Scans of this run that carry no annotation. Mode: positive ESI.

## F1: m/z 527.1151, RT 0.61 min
270.0308|100,152.0220|50,236.0452|31,280.0714|30,271.0338|12,272.0274|5,237.0480|5,281.0732|3,153.0239|3

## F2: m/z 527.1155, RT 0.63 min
270.0305|100,152.0217|57,236.0450|34,280.0715|32,271.0334|10,281.0755|4,237.0478|4,153.0245|3,272.0288|3

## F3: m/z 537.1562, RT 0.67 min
280.0713|100,236.0451|91,281.0740|15,237.0480|12,278.0540|9,261.0300|6,282.0664|5,279.0573|3,238.0430|3,219.0183|3

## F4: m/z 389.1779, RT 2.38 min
389.1773|100,116.0676|12,86.0932|7,136.0740|6,247.1112|6,141.1008|4,301.1589|4,149.0224|4,116.0350|4

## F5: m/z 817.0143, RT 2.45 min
419.0030|100,421.0002|91,422.9976|21,420.0061|14,422.0036|12,221.0177|10,238.9835|8,240.9812|5,223.0137|3,424.0014|2

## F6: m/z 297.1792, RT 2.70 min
297.1815|100,279.1667|14,152.1080|6,237.1576|6,197.1262|6,120.0820|5,152.0710|5,110.0709|4,184.0881|4,281.1848|4,138.0841|4,174.0967|4

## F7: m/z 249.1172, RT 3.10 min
150.1268|100,151.1302|23,233.0675|21,189.0438|14,145.0150|14,249.1141|13,161.0625|10,163.0268|10,207.0507|9,93.0553|9,83.0508|8,100.9911|5,101.0579|5,225.0637|4

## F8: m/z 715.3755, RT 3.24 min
715.3747|100,713.3677|4,713.3144|3,713.2454|2,409.1985|2,562.2480|2,70.0637|2,626.2211|2,272.1243|2,560.2180|2,314.1734|1,199.0766|1,244.1041|1,290.1429|1

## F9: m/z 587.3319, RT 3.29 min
585.2920|100,133.0866|17,89.0585|8,155.0706|7,116.0709|5,111.0434|5,177.1129|5,87.0440|4,173.0835|3,137.0591|3,584.3085|3,95.0504|3,180.1051|3,129.0536|3

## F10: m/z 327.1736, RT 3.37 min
164.0709|100,136.0754|42,165.0743|12,182.0805|11,147.0435|6,126.0912|5,137.0792|4,123.0444|4,149.0591|4,183.0856|3,180.1007|3,166.0856|2,83.0855|2

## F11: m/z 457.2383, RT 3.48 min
457.2367|100,454.2295|38,266.1558|29,454.7319|28,349.1855|12,89.0601|11,455.2325|11,261.1350|9,284.1664|8,133.0865|8,305.1572|8,393.2113|8,301.1948|7,433.2098|7

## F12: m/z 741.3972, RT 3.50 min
741.3974|100

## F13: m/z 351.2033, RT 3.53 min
89.0598|100,133.0867|66,177.1144|35,87.0449|10,347.1708|8,221.1395|8,196.0984|7,144.0773|7,331.1728|6,349.1894|6,217.1029|5,155.1003|5,80.0567|5,178.1149|5

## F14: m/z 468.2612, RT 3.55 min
393.2166|100,349.1878|91,89.0603|80,305.1586|76,437.2415|70,261.1339|67,133.0868|65,217.1058|56,173.0789|32,137.0606|28,177.1132|27,125.1075|26,95.0498|25,287.1487|23

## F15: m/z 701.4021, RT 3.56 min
701.4026|100,698.3689|13,699.3792|7,136.0791|3,180.1030|3,401.2031|2,120.0817|2,699.2766|2,498.2495|2,138.0952|2,461.1410|2,698.2590|2,261.1131|2,318.1324|2

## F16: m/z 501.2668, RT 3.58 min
501.2652|100,498.2566|27,498.7583|17,133.0867|8,89.0603|8,499.2600|8,349.1870|6,393.2139|5,261.1333|4,305.1600|4,217.1060|4,476.2444|4,437.2414|3,155.0715|3

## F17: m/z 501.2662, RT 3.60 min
501.2648|100,498.2564|21,498.7595|13,349.1877|8,89.0602|7,393.2133|7,305.1601|6,217.1068|6,261.1336|5,437.2411|5,133.0874|5,499.2606|4,173.0793|4,476.2435|3

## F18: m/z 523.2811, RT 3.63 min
523.2789|100,520.2712|22,520.7728|15,521.2726|7,89.0602|7,133.0866|6,349.1870|4,393.2136|4,217.1059|3,261.1335|3,305.1609|3,437.2415|3,498.2568|3,111.0450|2

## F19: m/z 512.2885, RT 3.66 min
393.2151|100,133.0861|97,349.1871|87,89.0602|86,437.2404|81,305.1613|62,261.1331|61,217.1073|57,481.2692|39,177.1136|34,173.0791|29,111.0446|29,87.0438|28,155.0710|26

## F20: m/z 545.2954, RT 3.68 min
545.2933|100,542.2855|18,542.7866|12,133.0868|6,89.0600|6,543.2869|6,393.2153|4,349.1881|3,305.1610|3,437.2429|3,217.1069|3,261.1334|3,520.2723|2,177.1129|2

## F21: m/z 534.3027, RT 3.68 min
133.0866|100,89.0602|84,393.2148|77,349.1874|66,261.1333|61,305.1602|53,437.2408|53,217.1070|51,173.0805|29,111.0445|28,177.1131|27,155.0711|26,87.0445|22,481.2681|21

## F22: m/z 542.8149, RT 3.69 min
133.0869|100,89.0601|88,393.2147|72,349.1878|63,437.2424|51,261.1334|50,305.1616|50,217.1066|44,520.2735|32,177.1139|26,111.0444|24,481.2683|23,243.1248|22,155.0713|22

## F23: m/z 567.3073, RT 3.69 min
567.3067|100,564.2974|15,564.8009|9,133.0864|6,393.2156|6,565.2992|6,437.2417|5,89.0602|5,349.1876|4,305.1593|4,481.2675|3,261.1332|3,217.1070|2,565.8012|2

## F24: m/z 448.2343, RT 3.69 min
448.2336|100,445.2262|4,445.7267|4,435.2267|4,391.1997|3,393.2168|3,349.1866|3,347.1720|3,437.2404|3,89.0602|3,419.2346|3,99.0447|3,305.1599|2,133.0872|2

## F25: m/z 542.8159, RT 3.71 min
133.0869|100,89.0605|77,393.2140|46,437.2417|41,349.1876|38,155.0716|28,305.1595|27,111.0445|26,177.1132|26,481.2687|25,87.0446|23,261.1340|22,217.1072|22,199.0987|18

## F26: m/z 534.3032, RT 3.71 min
89.0602|100,133.0870|95,393.2158|86,437.2403|77,349.1884|76,261.1341|61,305.1604|59,481.2711|50,217.1072|50,155.0712|33,87.0443|29,177.1138|27,525.2957|25,173.0800|25

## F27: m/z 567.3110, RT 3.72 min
567.3069|100,564.2983|17,564.8006|11,133.0866|7,565.3006|6,89.0603|5,393.2144|3,349.1882|3,437.2419|3,261.1340|2,177.1139|2,305.1611|2,217.1069|2,542.2851|2

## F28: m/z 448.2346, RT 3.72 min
448.2345|100,180.1014|12,120.0825|8,437.2484|7,435.2220|7,110.0709|7,446.2632|7,211.1167|7,166.0905|7,89.0593|6,259.1313|6,419.2271|6,195.0646|6,130.0655|6

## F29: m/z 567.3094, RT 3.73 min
567.3081|100,564.2993|16,564.8013|10,565.3013|6,89.0604|6,133.0870|5,393.2155|4,437.2430|4,349.1883|4,305.1612|3,261.1342|3,217.1072|2,481.2704|2,177.1138|2

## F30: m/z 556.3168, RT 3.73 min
133.0869|100,89.0604|90,393.2159|81,349.1885|67,437.2424|63,305.1609|56,261.1343|50,217.1076|39,481.2701|31,177.1134|27,155.0717|26,111.0452|21,173.0799|20,87.0450|18

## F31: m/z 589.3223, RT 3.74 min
589.3214|100,586.3126|15,586.8153|9,133.0873|8,89.0602|6,587.3134|5,437.2416|4,393.2151|4,481.2697|4,349.1888|3,305.1617|3,261.1343|3,177.1140|3,587.8140|2

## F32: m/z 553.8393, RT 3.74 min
133.0870|100,89.0602|90,393.2158|79,349.1887|68,437.2430|64,305.1609|52,261.1350|51,217.1069|40,481.2687|34,177.1140|28,173.0797|22,87.0447|21,155.0718|19,111.0448|18

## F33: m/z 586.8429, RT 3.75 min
133.0872|100,89.0603|80,393.2151|37,349.1888|32,261.1342|31,177.1139|27,437.2422|27,305.1610|27,481.2685|21,155.0715|21,111.0447|20,217.1074|19,87.0449|16,287.1523|14

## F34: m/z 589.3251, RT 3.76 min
589.3211|100,586.3130|16,586.8148|10,133.0870|7,89.0602|7,587.3144|5,393.2151|3,349.1884|3,305.1602|2,437.2420|2,177.1136|2,261.1341|2,217.1073|2,155.0716|1

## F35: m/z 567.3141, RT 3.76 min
567.3075|100,133.0870|32,89.0603|25,564.2991|11,177.1135|9,564.8010|9,155.0716|7,111.0447|6,87.0450|6,199.0991|5,393.2150|5,243.1252|4,137.0607|4,437.2432|4

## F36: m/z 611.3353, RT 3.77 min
611.3347|100,608.3259|12,608.8271|8,609.3275|4,393.2157|4,437.2422|4,133.0867|3,349.1879|3,89.0602|3,481.2693|3,305.1607|3,261.1337|3,217.1068|2,609.8289|1

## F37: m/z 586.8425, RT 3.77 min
133.0868|100,89.0603|81,393.2151|55,437.2421|50,261.1339|41,305.1613|41,349.1884|41,177.1138|36,481.2690|30,217.1070|28,564.2994|20,87.0445|19,111.0448|17,155.0716|17

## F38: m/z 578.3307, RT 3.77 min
133.0870|100,89.0601|81,393.2155|63,437.2430|56,305.1610|53,349.1884|51,261.1343|42,481.2693|33,177.1135|32,217.1067|32,111.0448|24,87.0446|20,155.0717|17,173.0810|16

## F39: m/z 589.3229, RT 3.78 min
589.3219|100,586.3134|14,586.8145|9,133.0871|5,89.0604|5,437.2428|5,393.2151|4,587.3165|4,305.1617|3,349.1884|3,481.2695|3,261.1345|2,217.1071|2,177.1139|2

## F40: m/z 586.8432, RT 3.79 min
133.0870|100,89.0604|93,437.2427|69,393.2158|64,481.2705|50,349.1890|47,305.1613|43,261.1344|42,177.1139|33,217.1075|30,87.0449|22,525.2963|20,155.0714|20,111.0450|18

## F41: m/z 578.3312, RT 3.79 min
133.0870|100,89.0605|80,437.2428|75,393.2156|67,349.1892|53,305.1617|50,481.2693|50,261.1340|39,177.1136|37,217.1067|32,525.2973|25,87.0450|22,196.1001|21,155.0717|18

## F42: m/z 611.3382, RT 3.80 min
611.3353|100,608.3267|15,608.8283|9,133.0871|8,89.0604|5,609.3289|5,177.1139|3,393.2157|2,437.2424|2,349.1891|2,305.1616|2,261.1339|2,481.2693|1,155.0715|1

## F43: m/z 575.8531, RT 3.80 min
133.0867|100,89.0607|87,437.2427|76,393.2147|74,481.2700|60,349.1882|47,196.0990|43,261.1346|38,177.1140|38,305.1611|35,217.1065|32,525.2984|26,111.0448|22,87.0446|21

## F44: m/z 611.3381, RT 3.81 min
611.3362|100,608.3283|15,608.8297|9,133.0872|6,609.3301|5,89.0606|4,437.2438|3,393.2161|3,305.1625|2,349.1890|2,481.2708|2,261.1350|2,217.1081|2,609.8315|1

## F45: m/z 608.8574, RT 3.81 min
133.0872|100,89.0606|75,437.2433|59,393.2171|51,481.2707|42,349.1898|40,261.1353|37,305.1619|35,177.1142|33,217.1080|25,525.2974|20,87.0449|17,243.1252|16,155.0719|15

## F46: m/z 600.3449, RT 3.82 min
133.0872|100,89.0605|80,393.2162|68,437.2436|65,349.1895|53,305.1620|46,261.1349|43,481.2700|41,177.1143|36,217.1075|33,525.2980|21,87.0448|19,155.0719|18,111.0448|18

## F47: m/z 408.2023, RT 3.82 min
172.0082|100,124.0406|34,108.0450|16,202.1622|15,220.1725|15,237.1993|12,120.0815|10,146.0982|10,257.0977|8,173.0109|7,129.0718|7,408.2031|7,164.1087|5,86.0975|4

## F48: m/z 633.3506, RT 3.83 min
633.3500|100,630.3420|14,133.0873|10,89.0607|8,630.8429|8,344.1784|7,631.3423|4,177.1144|4,437.2424|3,393.2162|3,481.2711|2,349.1894|2,305.1630|2,343.1706|2

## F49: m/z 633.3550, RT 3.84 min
633.3502|100,630.3419|15,630.8432|9,133.0874|6,89.0605|4,631.3450|4,437.2434|3,393.2155|2,349.1898|2,177.1144|2,305.1620|2,481.2709|2,261.1350|2,631.8460|1

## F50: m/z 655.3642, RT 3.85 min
655.3640|100,652.3550|12,652.8569|8,133.0874|5,653.3572|5,481.2709|4,437.2439|4,393.2163|4,89.0607|4,525.2972|3,305.1619|2,349.1889|2,177.1138|2,653.8575|2

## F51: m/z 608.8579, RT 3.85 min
133.0873|100,89.0605|82,177.1144|30,155.0724|18,111.0453|17,87.0448|16,137.0610|12,199.0988|12,437.2430|11,287.1539|10,481.2691|9,113.0607|9,243.1264|9,393.2163|8

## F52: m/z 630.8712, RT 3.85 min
133.0871|100,89.0605|71,437.2436|53,393.2167|45,481.2702|43,305.1622|36,349.1887|33,177.1143|32,261.1346|29,525.2979|26,217.1079|19,87.0449|16,243.1255|14,155.0721|14

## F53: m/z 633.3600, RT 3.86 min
633.3587|100,630.3509|13,630.8525|8,133.0890|6,89.0619|4,631.3533|4,437.2495|4,481.2773|4,393.2217|3,349.1942|3,305.1661|2,261.1385|2,525.3058|2,177.1167|2

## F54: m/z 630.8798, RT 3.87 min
133.0891|100,89.0618|68,437.2501|50,481.2773|45,393.2222|37,177.1168|32,349.1936|29,305.1661|28,261.1384|26,525.3054|25,155.0742|18,217.1105|18,87.0463|16,438.2516|13

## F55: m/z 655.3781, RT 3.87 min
655.3724|100,652.3636|14,133.0891|9,652.8655|9,89.0617|6,653.3652|5,177.1168|3,437.2495|3,393.2206|2,481.2780|2,349.1936|2,305.1664|2,261.1385|2,155.0746|1

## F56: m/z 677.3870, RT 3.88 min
677.3860|100,674.3771|12,674.8788|8,133.0890|5,675.3786|4,437.2491|4,481.2773|4,393.2206|3,89.0617|3,349.1937|3,305.1657|3,525.3055|3,675.8810|2,177.1169|2

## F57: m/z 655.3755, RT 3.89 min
655.3739|100,652.3651|12,652.8671|8,133.0893|5,653.3673|4,89.0619|4,437.2505|3,481.2786|3,393.2227|3,349.1941|2,305.1661|2,177.1171|2,525.3062|2,261.1386|2

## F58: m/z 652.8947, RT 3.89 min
133.0892|100,89.0618|71,437.2504|56,481.2777|50,393.2229|42,349.1941|36,177.1169|36,305.1666|34,261.1385|29,525.3069|29,217.1114|17,87.0460|15,569.3354|14,155.0748|13

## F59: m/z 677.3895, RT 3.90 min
677.3876|100,133.0893|14,674.3788|12,89.0621|8,674.8818|8,177.1169|5,675.3804|5,437.2503|4,481.2779|3,393.2232|3,349.1940|3,525.3054|3,305.1664|2,261.1367|2

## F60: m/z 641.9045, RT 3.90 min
133.0894|100,89.0617|71,437.2500|51,481.2786|48,393.2222|44,349.1951|36,305.1668|31,177.1169|29,525.3071|28,261.1387|26,217.1108|17,87.0459|15,569.3345|13,155.0740|12

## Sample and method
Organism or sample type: Homo sapiens
MS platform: maXis
Preparation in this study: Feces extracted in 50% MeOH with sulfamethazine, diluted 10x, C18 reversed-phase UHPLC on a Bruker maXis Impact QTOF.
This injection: extract: 50% methanol; clinical group: HIV infection with opioid and methamphetamine addiction; material: feces; method: C18 RP-UHPLC, Bruker maXis Impact; treatment: no buffer
Data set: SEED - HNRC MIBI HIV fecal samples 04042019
